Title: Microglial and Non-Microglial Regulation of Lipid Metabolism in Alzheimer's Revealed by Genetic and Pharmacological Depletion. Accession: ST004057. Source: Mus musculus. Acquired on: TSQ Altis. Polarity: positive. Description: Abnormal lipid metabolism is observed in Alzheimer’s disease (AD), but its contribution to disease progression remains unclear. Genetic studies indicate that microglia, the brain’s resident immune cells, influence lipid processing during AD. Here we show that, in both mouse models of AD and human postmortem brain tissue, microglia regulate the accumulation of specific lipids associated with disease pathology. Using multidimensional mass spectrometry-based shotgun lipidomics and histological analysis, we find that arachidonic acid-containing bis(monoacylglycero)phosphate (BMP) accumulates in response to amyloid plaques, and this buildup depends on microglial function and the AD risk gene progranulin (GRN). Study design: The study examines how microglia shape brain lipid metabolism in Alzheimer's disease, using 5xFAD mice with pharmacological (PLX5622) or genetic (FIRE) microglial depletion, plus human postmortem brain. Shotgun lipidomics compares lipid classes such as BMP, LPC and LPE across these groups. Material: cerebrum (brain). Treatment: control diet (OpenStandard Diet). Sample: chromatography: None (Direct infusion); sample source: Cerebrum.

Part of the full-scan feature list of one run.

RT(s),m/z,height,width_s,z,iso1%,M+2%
3,670.6,9.0e4,6,-,-,-
4,497.3,2.3e5,10,-,-,-
4,644.5,6.5e4,11,-,-,-
4,689.6,6.3e4,8,-,-,-
5,568.3,2.6e5,3,-,-,-
6,572.3,6.1e5,9,-,-,-
6,482.7,1.8e5,5,-,-,-
6,601.5,1.2e5,5,-,-,-
6,635.9,1.1e5,7,-,-,-
6,645.4,7.9e4,7,-,-,-
6,824.0,4.1e4,4,-,-,-
6,821.0,3.6e4,4,-,-,-
7,544.9,1.5e5,7,-,-,-
7,621.9,1.5e5,8,-,-,-
7,801.7,4.8e4,7,-,-,-
7,623.4,1.5e5,11,-,-,-
7,590.6,1.2e5,8,-,-,-
7,671.8,7.1e4,7,-,-,-
7,729.8,3.0e4,9,-,-,-
8,515.6,2.1e5,7,-,-,-
9,580.3,1.0e5,5,-,-,-
10,516.6,8.1e5,5,-,-,-
10,566.3,1.2e5,8,-,-,-
10,748.2,4.6e4,6,-,-,-
10,535.4,6.3e5,9,-,-,-
10,509.4,5.4e5,4,-,-,-
10,520.4,3.3e5,7,-,-,-
10,510.3,3.2e5,4,-,-,-
10,521.2,3.2e5,4,-,-,-
10,499.4,2.8e5,6,-,-,-
10,547.7,1.1e5,6,-,-,-
11,488.2,6.7e5,3,-,-,-
11,658.0,8.0e4,7,-,-,-
11,631.8,7.7e4,4,-,-,-
12,572.6,2.8e5,6,-,-,-
12,486.5,1.5e5,7,-,-,-
12,720.1,6.1e4,8,-,-,-
13,631.0,8.1e4,9,-,-,-
13,718.1,7.8e4,8,-,-,-
